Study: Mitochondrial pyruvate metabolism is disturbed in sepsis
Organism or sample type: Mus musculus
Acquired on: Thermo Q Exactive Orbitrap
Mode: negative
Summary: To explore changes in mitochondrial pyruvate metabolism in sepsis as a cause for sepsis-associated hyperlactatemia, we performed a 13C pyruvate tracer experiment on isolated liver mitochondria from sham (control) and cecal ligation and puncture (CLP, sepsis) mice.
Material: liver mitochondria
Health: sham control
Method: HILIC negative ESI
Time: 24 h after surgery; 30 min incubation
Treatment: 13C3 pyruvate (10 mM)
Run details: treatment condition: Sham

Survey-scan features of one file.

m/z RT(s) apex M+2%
628.362 1886 5.7e5 -
636.510 1886 2.6e6 -
649.522 1886 2.2e6 -
556.433 1886 8.6e5 -
341.278 1886 6.2e5 -
827.567 1886 5.7e5 -
605.454 1886 4.6e5 -
279.242 1887 1.2e6 -
279.246 1887 5.2e5 -
279.239 1887 2.9e6 -
170.118 1887 2.6e6 -
117.925 1887 6.4e5 -
280.243 1887 5.6e5 -
389.234 1888 1.1e6 -
923.499 1888 6.7e5 -
99.009 1888 9.1e5 -
750.594 1888 5.9e5 -
367.242 1889 4.0e6 -
315.207 1889 2.1e6 -
532.388 1889 1.0e6 36
280.227 1889 7.6e5 -
411.321 1889 7.1e5 -
375.218 1889 6.0e5 -
559.473 1890 8.9e6 -
361.233 1890 1.1e6 -
402.311 1890 7.1e5 -
280.228 1890 7.7e5 -
408.310 1891 5.0e5 -
317.204 1891 8.3e5 -
462.332 1891 7.9e5 -
561.479 1891 7.6e5 -
611.507 1892 4.1e6 9
117.919 1892 1.6e6 -
625.522 1892 1.5e6 -
725.592 1892 9.5e5 -
369.274 1892 7.7e5 -
469.436 1892 6.2e5 -
98.939 1892 9.6e5 -
458.366 1892 7.4e5 -
316.211 1892 4.7e5 -
116.928 1893 1.1e7 -
116.921 1893 6.2e6 -
99.926 1893 5.6e6 -
132.923 1893 4.9e6 -
131.944 1893 3.6e6 -
113.926 1893 2.8e6 -
147.030 1893 5.5e5 -
405.266 1894 6.9e5 -
393.293 1894 4.7e5 -
337.284 1895 1.8e6 -
326.268 1895 2.9e6 -
386.289 1895 1.7e6 -
267.232 1896 6.2e6 -
658.577 1896 1.0e6 -
430.363 1897 4.7e5 -
469.363 1898 2.1e6 -
416.309 1898 6.0e5 -
268.235 1898 1.2e6 -
414.312 1899 1.8e6 -
578.490 1899 5.0e5 -
457.363 1899 2.5e6 -
283.237 1901 6.7e5 -
378.335 1902 5.4e6 -
424.341 1902 1.4e6 -
481.400 1902 1.0e6 -
210.059 1902 4.7e5 -
655.420 1902 4.7e5 -
99.009 1903 7.1e5 -
331.254 1903 4.6e5 -
379.339 1904 1.4e6 -
354.310 1904 5.2e5 -
455.384 1904 6.9e6 -
440.364 1904 1.1e6 -
459.378 1904 9.4e5 -
414.332 1904 7.9e5 -
653.514 1904 5.9e5 -
413.289 1905 1.9e6 -
419.318 1905 4.8e5 -
99.008 1907 7.7e5 -
431.339 1907 7.1e5 -
332.269 1907 7.6e5 -
238.217 1907 5.0e5 -
695.310 1908 2.9e6 9
256.227 1909 7.4e5 -
394.350 1910 6.0e5 -
110.976 1911 1.6e6 -
394.261 1911 5.7e5 -
255.224 1911 9.2e6 -
634.577 1911 2.5e6 -
701.592 1911 2.0e6 -
651.603 1911 1.1e6 -
559.307 1911 1.0e6 54
91.060 1911 8.2e5 -
891.526 1911 7.4e5 -
482.333 1911 5.2e5 -
795.515 1912 4.5e6 -
355.294 1912 3.6e6 -
773.521 1912 2.0e6 -
653.582 1912 8.3e5 -
609.509 1912 5.6e5 -
587.507 1912 9.0e6 -
601.522 1912 3.3e6 -
381.257 1912 2.1e6 -
256.228 1912 1.8e6 -
369.239 1912 1.5e6 -
311.294 1912 1.5e6 -
433.319 1912 1.1e6 -
258.242 1912 7.5e5 -
651.538 1912 7.5e5 -
797.521 1912 6.7e5 -
672.468 1912 6.6e5 -
611.536 1912 6.4e5 -
638.525 1912 5.3e5 -
355.156 1912 5.0e5 -
750.562 1912 4.9e5 -
315.252 1913 3.0e6 -
365.234 1913 2.2e6 -
778.593 1913 5.2e5 -
561.488 1914 3.5e6 14
301.236 1914 2.1e6 -
337.234 1914 2.0e6 -
99.009 1914 8.6e5 -
389.244 1914 6.6e5 -
796.518 1914 2.4e6 -
351.218 1914 1.3e6 -
341.223 1914 9.9e5 -
254.679 1914 5.8e5 -
417.283 1914 4.9e5 -
255.225 1915 7.9e6 -
772.518 1915 7.3e6 -
637.522 1915 1.3e6 -
291.208 1915 1.2e6 -
857.514 1915 7.8e5 -
258.239 1915 7.3e5 -
665.582 1915 5.4e5 -
255.239 1915 5.5e6 -
213.074 1915 6.4e5 -
307.253 1916 1.6e6 -
368.246 1916 8.8e5 -
589.514 1916 7.2e5 -
366.238 1916 5.7e5 -
771.515 1916 1.5e7 -
257.238 1916 1.5e7 -
481.329 1916 1.8e6 -
414.357 1916 1.3e6 -
302.240 1916 5.1e5 -
305.238 1916 5.0e5 -
774.524 1916 4.7e5 -
255.240 1917 5.5e6 -
255.243 1917 1.5e6 -
255.247 1917 8.7e5 -
288.229 1917 7.1e5 -
147.029 1917 5.5e5 -
602.526 1918 1.4e6 -
445.318 1918 8.8e5 -
383.254 1918 8.1e5 -
702.595 1918 1.1e6 -
255.273 1918 9.3e5 -
393.292 1918 5.7e5 -
881.513 1919 7.9e5 -
255.210 1919 6.2e5 -
748.519 1919 1.8e6 -
869.529 1919 1.4e6 -
455.420 1919 1.2e6 -
255.338 1919 7.9e5 -
255.250 1919 4.7e5 -
256.229 1920 1.3e6 -
533.454 1920 6.9e5 -
440.348 1920 6.8e5 -
779.568 1920 5.3e5 -
393.293 1920 5.2e5 -
327.288 1920 9.9e5 -
673.393 1920 9.1e5 -
255.191 1920 7.9e5 -
147.030 1920 5.1e5 -
463.287 1921 1.2e6 -
486.390 1921 7.8e5 -
293.247 1921 7.0e5 -
255.249 1921 6.3e5 -
626.345 1922 9.1e5 -
425.336 1923 1.7e6 -
439.316 1923 1.6e6 -
671.464 1923 1.3e6 -
473.358 1925 7.5e5 -
331.265 1926 4.7e6 -
326.268 1926 1.5e6 -
481.400 1926 1.0e6 -
584.354 1926 4.9e5 -
483.326 1926 6.8e5 -
602.345 1927 1.0e6 -
281.237 1928 1.7e6 -
132.942 1928 9.6e5 -
417.323 1928 6.4e5 -
441.368 1928 1.1e6 -
558.401 1928 5.3e5 -
537.488 1929 3.5e6 -
381.346 1929 9.7e5 -
749.522 1929 4.8e5 -
747.516 1930 3.7e6 -
282.241 1930 5.4e5 -
583.352 1930 1.4e6 -
627.538 1930 1.3e6 -
427.353 1930 6.1e5 -
281.235 1930 6.0e5 -
377.234 1930 5.2e5 -
397.342 1930 5.2e5 -
337.320 1931 3.8e6 -
281.257 1931 1.0e6 -
727.607 1931 9.2e5 -
355.262 1931 8.7e5 -
563.504 1931 8.0e6 9
613.522 1931 3.6e6 9
764.548 1931 3.0e6 -
578.346 1931 2.0e6 -
391.250 1931 1.1e6 -
628.541 1932 6.6e5 -
363.249 1932 9.9e5 -
70.314 1932 7.1e5 -
341.267 1932 6.5e5 -
318.226 1932 5.2e5 -
440.373 1934 4.7e5 -
499.329 1934 1.6e6 27
327.252 1934 1.1e6 -
319.220 1934 6.1e5 -
281.239 1935 3.4e6 -
317.223 1935 1.7e6 -
284.266 1935 6.4e5 -
281.232 1935 5.4e5 -
338.323 1935 8.3e5 -
532.384 1935 5.6e5 -
283.262 1936 2.9e6 -
790.563 1936 6.0e5 -
775.453 1936 5.8e5 -
212.079 1936 4.7e5 -
365.340 1938 1.1e6 -
337.309 1938 8.2e5 -
281.260 1938 6.3e5 -
822.534 1938 1.0e6 -
845.530 1938 8.8e5 -
393.283 1938 8.7e5 -
909.544 1938 6.6e5 -
576.429 1939 5.6e5 -
821.530 1941 2.1e6 -
523.374 1941 1.5e6 -
579.349 1941 5.9e5 -
331.262 1942 4.1e6 -
453.368 1942 1.2e6 -
602.481 1942 1.1e6 -
393.346 1943 1.9e6 -
212.069 1943 5.9e5 -
393.292 1943 4.9e5 -
346.284 1943 9.5e5 -
568.505 1943 6.3e5 -
417.331 1946 7.8e5 -
797.575 1946 4.7e5 -
401.337 1947 8.5e5 -
467.310 1948 8.2e5 -
606.408 1949 5.8e5 -
469.436 1950 6.7e5 -
297.278 1950 5.6e5 -
269.247 1951 1.2e7 -
536.442 1951 5.3e5 -
605.405 1951 1.5e6 -
453.280 1951 6.9e5 -
269.247 1953 1.2e7 1
299.269 1953 8.2e5 -
433.355 1953 6.6e5 -
457.399 1954 8.8e6 4
346.284 1954 8.7e5 -
443.384 1954 6.5e5 -
325.320 1954 6.7e5 -
389.288 1955 7.0e5 -
452.277 1955 3.1e6 -
455.420 1957 1.4e6 -
339.299 1957 9.2e5 -
98.061 1957 5.4e5 -
415.305 1958 1.5e6 -
469.400 1958 1.3e6 -
212.070 1958 5.8e5 -
329.197 1958 5.8e5 -
534.463 1959 8.4e5 -
353.315 1959 4.6e6 -
308.266 1959 3.7e6 -
98.397 1959 1.0e6 -
98.396 1959 6.8e5 -
383.326 1962 5.1e5 -
212.080 1962 4.7e5 -
588.430 1962 1.0e6 -
323.305 1963 8.2e5 -
590.445 1963 3.5e6 6
513.346 1963 1.8e6 -
888.554 1963 1.1e6 -
487.374 1963 1.1e6 -
881.514 1963 7.7e5 -
609.320 1963 7.2e5 -
539.369 1963 5.6e5 -
463.326 1964 1.5e6 -
341.315 1965 6.6e5 -
432.383 1966 7.7e5 -
797.531 1966 9.9e5 -
346.284 1966 8.9e5 -
454.352 1966 4.8e5 -
75.009 1968 1.5e6 -
394.331 1968 7.2e5 -
698.439 1969 5.1e5 -
798.534 1970 5.2e5 -
479.319 1970 6.5e5 -
116.928 1972 8.4e6 -
295.262 1972 1.9e6 -
553.385 1972 1.5e6 -
75.009 1972 1.4e6 -
134.894 1972 8.9e5 -
514.349 1972 5.4e5 -
212.070 1972 5.2e5 -
147.030 1972 4.6e5 -
455.384 1973 6.9e6 4
537.390 1973 4.1e6 -
279.243 1973 1.0e6 -
515.343 1973 5.6e5 -
540.364 1973 4.7e5 -
506.378 1974 1.8e6 -
861.545 1974 7.8e5 -
857.514 1975 1.0e7 -
335.268 1975 1.0e6 -
378.335 1975 9.7e5 -
395.362 1976 5.0e6 4
438.357 1976 3.2e6 -
431.339 1976 1.3e6 34
478.293 1977 1.5e6 -
75.009 1977 1.5e6 -
469.364 1977 7.4e5 -
357.277 1977 7.0e5 -
858.518 1977 4.9e6 -
457.363 1979 7.1e5 -
505.373 1980 6.4e6 -
833.515 1980 3.6e6 -
560.435 1980 2.9e6 6
602.445 1982 3.5e6 5
818.588 1982 5.8e5 -
604.461 1984 1.2e7 6
346.284 1985 1.0e6 -
424.389 1985 8.3e5 -
283.263 1986 7.7e6 -
839.483 1986 1.7e6 -
469.436 1986 1.1e6 -
697.479 1988 7.0e5 -
526.458 1990 9.0e5 -
816.487 1990 1.7e6 -
346.284 1990 8.7e5 -
284.266 1991 1.0e7 -
817.490 1993 5.5e5 -
471.379 1993 4.7e5 -
492.404 1993 7.3e5 -
99.009 1993 7.0e5 -
806.494 1994 3.3e6 -
815.483 1994 3.3e6 -
669.449 1995 9.3e5 -
767.484 1996 1.5e6 -
834.524 1997 3.1e6 16
333.277 1997 4.7e5 -
116.928 1998 6.8e6 -
116.921 1998 4.4e6 -
629.553 1999 8.7e5 -
729.623 1999 5.8e5 -
70.817 2000 7.4e5 -
284.258 2000 7.2e5 -
615.538 2000 1.9e6 -
213.074 2000 6.1e5 -
567.535 2001 7.2e6 8
792.487 2001 1.9e6 -
319.239 2001 1.4e6 29
343.283 2001 9.1e5 -
808.500 2001 5.1e5 -
508.349 2001 5.1e5 -
775.536 2001 5.2e5 -
316.260 2001 5.1e5 -
283.271 2002 2.4e6 -
212.079 2002 4.7e5 -
883.529 2002 1.2e7 -
791.483 2002 3.9e6 -
329.267 2002 1.5e6 -
616.541 2002 8.9e5 -
365.265 2002 7.2e5 -
782.495 2003 3.4e6 -
283.254 2004 3.5e6 -
616.460 2004 2.3e6 -
576.457 2004 1.1e6 -
773.531 2004 4.2e6 -
442.388 2004 6.8e5 -
884.533 2005 6.0e6 -
393.265 2005 9.0e5 -
576.446 2005 6.7e5 -
784.501 2005 5.2e5 -
147.030 2005 4.9e5 -
810.525 2007 6.5e6 -
745.500 2007 3.6e6 -
859.530 2007 3.3e6 -
618.476 2007 8.7e6 7
214.070 2007 3.8e6 -
743.484 2007 1.7e6 -
